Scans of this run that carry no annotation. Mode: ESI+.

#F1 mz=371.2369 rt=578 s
mz	rel_int
101.101	4.2
371.240	100.0

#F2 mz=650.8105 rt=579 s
mz	rel_int
109.066	11.6
115.075	23.3
115.110	37.5
117.091	100.0
117.112	13.1
134.114	11.6
173.154	52.7
175.109	13.1
175.133	31.3
233.176	46.6
291.214	12.4
301.719	12.4
349.259	18.2
367.276	21.1

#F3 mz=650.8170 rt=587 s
mz	rel_int
115.079	28.1
115.113	38.6
117.090	100.0
153.989	17.1
175.132	64.7
231.198	22.9
233.174	63.8
271.156	18.6
289.251	18.6
291.215	44.8
311.215	20.5
603.393	18.1
648.114	33.8
648.456	20.5

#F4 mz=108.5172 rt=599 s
mz	rel_int
76.928	20.9
89.019	42.8
89.963	22.0
90.948	24.2
93.126	11.0
96.972	26.4
97.008	100.0
98.010	74.7
100.011	28.6

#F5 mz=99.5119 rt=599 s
mz	rel_int
76.935	36.2
79.018	55.1
80.987	31.9
84.959	43.5
88.000	60.9
88.025	63.8
89.000	55.1
94.943	52.2
96.991	37.7
97.011	100.0
97.030	58.0
98.008	55.1

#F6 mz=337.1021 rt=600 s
mz	rel_int
125.113	11.3
177.009	9.7
207.053	10.5
224.941	8.5
230.839	11.3
237.992	8.9
295.008	11.3
300.921	10.5
302.966	10.9
317.281	11.7
320.767	9.3
327.868	10.1
334.915	9.7
337.104	100.0

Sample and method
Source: Homo sapiens
MS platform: maXis
Material: skin swab, upper back
Clinical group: healthy
Time: Week 3
Method: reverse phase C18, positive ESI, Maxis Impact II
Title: Lululemon clothes study
Tags: clothes, beauty
Accession: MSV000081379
